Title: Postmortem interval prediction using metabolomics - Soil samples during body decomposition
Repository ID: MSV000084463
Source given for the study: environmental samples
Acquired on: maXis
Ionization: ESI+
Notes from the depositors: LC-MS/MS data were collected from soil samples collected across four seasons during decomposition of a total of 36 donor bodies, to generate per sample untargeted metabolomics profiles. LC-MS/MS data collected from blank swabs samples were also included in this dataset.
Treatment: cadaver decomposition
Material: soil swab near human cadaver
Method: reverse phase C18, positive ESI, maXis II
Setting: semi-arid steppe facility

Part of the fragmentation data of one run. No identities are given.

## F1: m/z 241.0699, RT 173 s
85.068	357
109.100	452
111.046	396
125.095	368
160.067	301
165.082	312
177.059	329
177.113	357
181.048	999
181.129	368
222.081	329
224.121	296
225.103	396
239.119	424

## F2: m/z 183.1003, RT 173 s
99.049	28
119.096	52
123.072	61
141.095	61
159.969	120
160.039	17
161.071	74
163.080	81
167.107	62
170.049	76
176.988	55
183.097	999

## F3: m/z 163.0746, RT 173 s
89.046	45
89.068	53
101.088	112
105.035	120
107.049	27
107.070	310
108.063	65
140.991	82
163.073	999

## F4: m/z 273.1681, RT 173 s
177.092	40
179.195	34
185.059	30
186.102	36
191.145	44
198.891	44
215.126	35
237.090	29
237.209	33
239.109	70
248.993	29
257.143	33
264.150	50
273.166	999

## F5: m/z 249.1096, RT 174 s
98.969	37
104.011	31
117.086	36
143.017	30
159.073	35
161.093	39
163.078	60
187.067	53
189.093	56
200.081	33
208.092	30
215.030	27
243.016	36
249.107	999

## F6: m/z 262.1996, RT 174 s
99.020	63
99.079	54
127.103	78
167.969	46
172.094	60
209.149	47
215.123	85
223.095	63
227.161	999
228.168	175
243.142	46
245.135	75
249.107	70
251.097	45

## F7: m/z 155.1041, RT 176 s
95.088	264
109.107	92
110.088	82
137.108	102
155.106	999

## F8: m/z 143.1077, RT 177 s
97.105	267
98.084	112
100.993	80
101.024	91
101.097	581
102.101	114
105.033	194
121.960	75
125.046	160
125.074	162
125.093	468
125.157	27
126.100	331
143.112	999

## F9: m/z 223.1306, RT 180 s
95.086	41
125.081	38
125.102	69
133.106	55
147.113	33
160.078	47
161.058	38
180.108	47
187.111	36
189.089	31
205.101	44
207.138	49
218.070	42
223.129	999

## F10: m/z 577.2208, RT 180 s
167.069	33
261.108	61
265.141	40
267.158	46
335.140	22
337.021	29
337.073	72
337.104	157
338.108	35
365.048	34
365.126	96
445.199	21
575.213	28
577.222	999

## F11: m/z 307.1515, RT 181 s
177.079	500
189.008	319
202.831	333
205.119	284
222.113	319
223.093	402
247.089	500
261.155	409
263.058	389
273.152	354
276.138	458
289.145	736
289.291	291
305.139	999

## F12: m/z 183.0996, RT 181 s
93.074	16
97.064	34
97.962	53
101.065	58
109.097	62
123.078	38
153.047	67
155.091	60
165.069	47
165.095	52
183.099	999

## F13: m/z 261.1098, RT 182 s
97.026	96
165.112	140
171.079	85
179.102	131
189.109	124
195.144	89
207.127	87
217.006	87
225.052	89
225.138	153
226.168	126
227.133	193
229.077	99
261.109	999

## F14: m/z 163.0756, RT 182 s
101.102	104
105.037	190
163.072	999

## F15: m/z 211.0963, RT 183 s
88.932	56
99.044	71
105.036	107
109.060	45
109.093	68
149.064	438
153.043	56
164.112	55
182.099	59
192.097	48
193.096	73
194.087	69
195.124	51
211.093	999

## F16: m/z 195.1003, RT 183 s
89.058	120
95.090	172
99.048	126
135.083	170
136.091	96
136.127	94
141.045	124
150.056	117
150.075	124
150.094	308
158.982	117
164.082	94
168.103	264
195.101	999

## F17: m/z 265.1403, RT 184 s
97.082	10
139.117	7
143.102	8
162.083	11
173.058	14
197.100	8
201.127	8
205.090	17
209.115	12
212.096	8
217.084	8
235.096	10
249.152	11
265.140	999

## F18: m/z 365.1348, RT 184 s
106.028	13
189.113	24
190.100	13
193.123	14
211.095	22
235.089	16
243.100	18
249.138	20
263.081	18
270.064	13
295.138	13
363.129	28
363.178	20
365.135	999

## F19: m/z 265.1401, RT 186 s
125.064	10
151.112	11
163.086	10
179.068	11
186.145	10
189.043	10
200.081	14
209.093	13
209.111	20
248.133	16
249.094	11
249.139	43
263.136	11
265.141	999

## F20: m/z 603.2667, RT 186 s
245.069	171
263.065	132
263.085	266
265.140	280
291.118	145
307.143	154
321.175	107
323.149	89
337.111	292
365.126	216
415.161	999
416.160	183
417.167	103
601.563	102

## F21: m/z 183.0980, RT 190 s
95.076	72
99.084	110
119.086	71
137.037	55
137.116	54
139.077	38
141.967	48
159.965	54
161.056	80
164.118	39
165.073	44
167.146	34
183.100	999

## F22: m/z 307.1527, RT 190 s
113.140	51
121.063	53
126.058	55
160.074	50
181.056	57
207.139	50
219.087	77
231.172	54
237.017	108
245.116	84
267.058	64
289.205	79
301.095	77
307.148	999

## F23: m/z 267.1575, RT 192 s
125.100	88
127.071	132
153.092	83
175.075	83
181.068	87
189.136	80
190.110	101
203.053	77
218.032	84
227.062	105
249.141	123
265.099	89
265.152	184
267.156	999

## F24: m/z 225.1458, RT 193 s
107.084	96
123.087	79
125.097	59
135.108	55
144.104	60
145.000	58
163.120	84
165.126	46
167.106	72
207.095	52
207.133	106
208.152	52
209.110	128
225.145	999

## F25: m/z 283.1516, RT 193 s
105.038	398
129.083	470
133.093	425
157.123	359
158.108	392
161.086	451
171.125	418
193.164	477
206.122	477
215.025	529
221.108	431
236.121	346
261.030	516
281.136	999

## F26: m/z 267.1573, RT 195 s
97.055	112
105.058	158
121.102	100
149.124	121
153.098	100
193.044	96
230.078	108
231.215	94
232.131	137
249.101	114
250.063	158
250.143	104
251.164	173
267.159	999

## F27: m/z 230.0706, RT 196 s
100.042	68
105.034	999
106.037	137
149.055	384
150.062	328
160.990	111
163.025	76
179.003	136
181.041	238
197.013	357
211.099	201
212.093	448
215.022	627
216.019	122

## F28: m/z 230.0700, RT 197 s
97.064	231
105.032	999
119.009	306
145.023	358
150.043	415
150.063	400
160.982	236
175.106	245
185.031	368
197.015	730
211.099	320
212.104	599
214.974	306
215.014	325

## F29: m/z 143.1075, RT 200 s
97.104	354
99.083	172
108.093	115
109.068	115
125.065	120
125.093	999
126.099	153

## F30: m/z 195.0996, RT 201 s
95.082	106
151.115	80
162.068	88
170.046	106
177.084	136
178.974	23
179.099	64
191.048	80
195.097	999

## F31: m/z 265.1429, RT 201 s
105.029	999
106.026	530
111.115	415
155.108	336
157.128	477
183.092	583
197.020	468
204.049	557
205.103	354
219.078	539
241.037	663
245.079	530
247.056	495
249.152	460

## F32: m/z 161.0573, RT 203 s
96.091	59
105.038	36
133.056	37
134.014	66
143.093	51
143.109	46
161.054	999

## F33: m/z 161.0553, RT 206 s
90.917	145
142.084	128
161.055	999

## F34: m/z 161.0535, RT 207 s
99.082	120
123.049	108
125.091	42
143.074	102
161.054	999

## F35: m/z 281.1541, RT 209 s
107.048	985
113.084	554
133.067	642
153.128	445
187.086	662
187.104	554
232.091	533
237.066	506
260.008	608
265.142	999
277.089	520
278.105	824
279.125	486
279.156	709

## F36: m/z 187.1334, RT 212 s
105.063	130
107.088	105
121.066	130
140.116	115
143.104	89
153.113	91
153.128	111
160.988	58
163.118	84
169.118	109
170.123	97
181.026	134
181.125	181
187.135	999

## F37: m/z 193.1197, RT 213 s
105.069	69
106.963	100
135.110	68
153.046	103
155.950	60
193.120	999

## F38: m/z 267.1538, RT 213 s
123.040	109
125.099	107
139.117	89
143.140	73
151.079	145
194.096	78
207.140	128
209.118	109
213.045	76
249.136	96
257.125	98
263.083	93
265.143	179
267.152	999

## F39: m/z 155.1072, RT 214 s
95.090	579
119.082	288
120.087	140
127.082	162
139.016	251
155.109	999

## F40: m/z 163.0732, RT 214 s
105.031	999
117.066	376

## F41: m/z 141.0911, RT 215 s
81.070	37
91.051	37
93.072	61
95.044	49
95.067	82
95.088	991
96.088	181
99.038	32
123.084	129
124.098	39
141.093	999

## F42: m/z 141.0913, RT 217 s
93.075	48
95.056	65
95.087	999
96.049	38
96.092	231
99.080	67
113.088	72
123.079	337
141.093	939

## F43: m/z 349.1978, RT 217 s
167.077	58
173.075	58
181.115	62
195.118	60
209.026	58
227.053	65
239.019	61
265.152	64
267.152	65
287.028	65
305.162	62
313.170	119
347.152	109
349.198	999

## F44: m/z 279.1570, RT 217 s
97.084	527
165.062	404
165.090	471
189.089	786
191.128	415
192.044	505
197.011	887
203.866	449
215.019	460
232.083	404
261.105	685
277.092	460
277.127	786
277.213	999

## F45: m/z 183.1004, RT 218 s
95.085	752
123.080	453
136.126	566
137.135	525
147.102	247
159.972	999
164.100	845
165.092	710
165.131	525
170.059	680
177.963	587
178.965	453

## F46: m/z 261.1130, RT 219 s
127.077	438
138.093	630
149.065	725
161.087	807
201.126	835
207.144	999
225.041	315
225.118	739
225.158	684
226.935	671
227.113	835
227.170	671
228.014	506
245.074	547

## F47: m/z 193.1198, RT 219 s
134.102	115
165.135	70
174.139	92
193.119	999

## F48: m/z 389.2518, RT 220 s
107.052	19
122.101	16
167.044	17
177.059	16
185.131	17
212.149	16
225.148	17
229.058	23
239.128	19
249.113	30
257.221	19
275.122	18
369.144	20
389.248	999

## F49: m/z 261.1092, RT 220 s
105.082	67
135.117	53
162.108	62
176.063	52
183.140	99
185.118	68
201.005	48
206.945	68
207.140	62
225.145	123
227.086	93
244.118	75
255.213	56
261.113	999

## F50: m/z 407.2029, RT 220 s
183.101	159
223.089	93
249.112	111
251.126	113
253.133	94
293.140	121
307.127	80
317.041	85
338.108	118
391.119	112
405.172	200
405.204	162
405.240	154
407.206	999

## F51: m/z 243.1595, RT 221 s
85.067	175
99.045	773
108.092	170
109.066	251
125.085	155
133.103	127
139.115	123
167.109	177
173.131	459
191.145	999
192.147	248
207.143	136
209.153	858
227.129	509

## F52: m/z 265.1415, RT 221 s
107.086	378
123.081	519
137.067	590
148.124	606
173.061	999
179.154	519
187.118	527
201.171	472
207.097	535
219.972	512
248.092	472
249.108	606
251.075	448
263.067	378

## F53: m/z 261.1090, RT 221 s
105.038	423
151.074	589
160.121	781
164.961	640
207.139	269
225.145	640
234.168	589
248.094	999

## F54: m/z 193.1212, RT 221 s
105.030	366
135.018	189
135.075	177
165.033	189
187.024	126
193.124	999

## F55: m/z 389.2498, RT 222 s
187.071	29
191.069	22
217.025	28
217.080	401
218.064	23
272.038	29
320.100	21
337.114	31
351.112	28
369.135	28
387.169	25
387.209	21
387.242	26
389.249	999

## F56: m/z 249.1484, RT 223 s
99.896	57
112.090	61
115.046	106
139.033	92
169.073	89
183.062	101
190.109	92
191.108	82
197.018	118
203.110	87
213.146	151
223.083	108
231.104	117
249.145	999

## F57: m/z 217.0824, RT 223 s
105.033	130
163.032	66
175.970	93
177.097	93
197.013	80
198.156	47
199.107	55
215.065	69
217.082	999

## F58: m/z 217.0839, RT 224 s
104.016	125
105.031	278
118.075	278
160.041	135
180.089	284
183.100	160
193.919	142
199.124	316
201.090	267
215.010	59
217.081	999

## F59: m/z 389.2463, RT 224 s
107.087	78
153.084	81
193.097	70
217.066	117
233.077	88
235.094	82
249.093	84
263.130	83
275.107	66
319.092	69
346.085	70
361.280	72
387.234	381
389.247	999

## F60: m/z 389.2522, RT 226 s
167.069	162
221.115	207
222.111	168
223.996	213
233.056	171
235.063	186
251.129	270
257.073	162
335.246	171
339.222	249
355.154	162
371.211	294
387.157	282
387.231	999

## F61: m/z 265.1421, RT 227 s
121.089	741
121.108	561
139.060	584
139.117	584
141.088	999
151.116	584
167.069	651
173.057	617
179.164	505
181.129	640
189.025	584
197.006	651
207.102	483
225.099	606

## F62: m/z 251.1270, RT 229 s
105.038	147
115.082	99
145.090	118
175.104	77
193.127	61
198.973	76
216.030	62
228.957	51
233.112	121
235.122	110
235.173	71
249.157	59
251.126	999

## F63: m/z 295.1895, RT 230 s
125.088	157
165.088	137
171.108	137
183.111	161
191.094	152
191.142	130
203.055	201
209.116	999
219.130	130
221.075	177
223.124	161
224.089	137
253.092	148
293.168	345

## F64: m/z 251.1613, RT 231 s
163.036	27
169.108	14
174.100	12
188.144	11
191.112	50
205.157	10
224.135	14
233.141	13
235.137	13
235.195	28
249.185	27
251.159	999

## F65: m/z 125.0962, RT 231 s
84.963	170
97.093	84
107.082	142
125.099	999

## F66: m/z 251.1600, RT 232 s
96.094	41
99.079	31
108.048	45
167.096	50
169.123	26
188.117	31
207.140	35
219.102	31
223.094	25
230.020	25
233.024	27
233.124	34
233.195	24
251.160	999

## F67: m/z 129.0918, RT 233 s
111.161	48
129.092	999

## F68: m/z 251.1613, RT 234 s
105.070	21
117.090	40
158.062	20
175.126	28
193.086	28
233.145	29
234.740	7
249.175	29
251.160	999

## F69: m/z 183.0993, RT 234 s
93.072	78
97.108	92
105.070	66
111.066	80
125.060	62
125.100	134
135.072	76
141.094	72
142.960	59
143.103	142
147.087	52
159.972	167
171.090	95
183.097	999

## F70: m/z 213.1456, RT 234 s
84.961	154
99.039	163
106.037	251
126.094	183
137.124	165
149.056	328
149.137	198
162.014	139
173.057	160
176.154	257
194.116	145
195.101	207
195.146	154
213.146	999

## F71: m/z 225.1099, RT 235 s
85.064	75
105.024	63
121.030	81
123.071	53
157.116	67
167.098	45
170.061	116
183.110	71
185.056	90
185.101	59
206.120	60
207.134	141
209.152	170
225.106	999

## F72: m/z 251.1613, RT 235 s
105.028	104
106.027	102
189.086	91
191.071	76
191.105	73
194.059	37
215.995	62
227.073	70
230.053	31
231.079	44
251.158	999

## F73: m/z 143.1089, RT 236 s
97.101	92
121.967	51
125.068	54
125.098	259
143.112	999

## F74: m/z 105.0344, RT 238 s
95.050	114
105.035	999

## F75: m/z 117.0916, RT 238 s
116.034	159
116.059	47
117.060	177
117.094	999

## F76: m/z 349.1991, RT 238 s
95.047	824
99.079	496
135.085	503
139.117	475
151.100	475
213.163	622
257.044	496
301.175	531
303.210	468
329.219	475
331.192	524
332.208	999
347.173	489
347.195	489

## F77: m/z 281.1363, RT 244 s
97.100	155
151.150	138
160.985	178
169.111	155
204.021	115
205.152	130
213.193	105
218.153	123
243.055	190
247.169	128
263.095	128
263.158	135
265.249	128
281.134	999

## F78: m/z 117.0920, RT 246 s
87.265	62
117.095	999

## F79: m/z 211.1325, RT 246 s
95.088	202
97.032	150
104.983	156
105.037	999
126.099	199
131.000	189
149.016	156
149.055	498
150.048	327
165.120	220
191.063	137
193.116	394
193.156	247
194.112	159

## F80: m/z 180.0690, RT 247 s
95.050	132
105.011	146
105.034	999
105.070	116
106.016	113
121.101	138
151.112	144
157.040	149
163.084	177
166.045	199
169.066	155
170.999	155
173.059	348
175.037	155

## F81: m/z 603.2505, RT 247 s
261.106	298
262.111	36
363.178	34
365.019	29
365.135	999
366.135	231
367.098	20
367.131	44
367.184	38

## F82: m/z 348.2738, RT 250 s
133.092	195
177.123	307
189.106	272
195.142	382
213.149	999
233.082	481
234.075	227
247.078	230
277.227	395
278.224	230
293.199	211
294.215	206
295.233	275
333.299	222

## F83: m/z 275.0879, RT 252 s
95.090	16
123.086	69
143.109	56
180.063	63
226.986	40
235.097	49
235.139	56
251.061	44
259.165	38
273.162	48
275.089	999

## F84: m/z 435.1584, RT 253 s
233.070	18
235.138	21
240.968	15
243.083	29
249.134	13
261.107	26
267.154	14
297.226	15
357.241	16
377.135	13
377.164	24
433.204	35
433.258	79
435.161	999

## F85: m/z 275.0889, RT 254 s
102.061	245
141.090	490
143.111	269
181.130	206
189.116	328
197.112	269
215.104	255
224.135	245
237.172	201
241.150	299
243.127	235
247.084	250
273.162	201
275.092	999

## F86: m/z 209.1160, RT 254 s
97.066	127
99.047	94
99.076	232
105.032	199
109.065	98
123.113	125
144.002	94
149.063	207
154.025	120
163.040	221
166.063	120
175.094	94
197.904	91
209.114	999

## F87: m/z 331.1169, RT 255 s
99.040	56
105.034	69
137.105	69
149.062	999
150.080	39
177.089	234
189.111	45
195.102	79
243.094	50
261.101	54
293.184	70
295.222	52
314.261	40
331.114	913

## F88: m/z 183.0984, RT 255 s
99.084	47
105.035	62
113.134	85
139.115	54
141.963	85
165.086	38
167.149	73
183.099	999

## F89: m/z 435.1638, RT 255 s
171.104	216
185.109	201
227.126	971
228.094	237
235.136	495
245.136	948
246.138	298
377.159	241
415.229	637
416.228	212
417.202	197
433.230	580
433.263	601
435.167	999

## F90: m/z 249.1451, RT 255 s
107.078	214
115.114	713
116.964	999
123.081	749
165.131	874
193.114	981
228.077	678
231.160	821
247.160	696

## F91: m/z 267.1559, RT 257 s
98.109	62
99.077	63
109.087	59
196.119	42
199.094	59
207.148	49
223.155	34
225.171	43
230.981	35
231.113	42
241.070	76
244.066	53
253.086	47
267.153	999
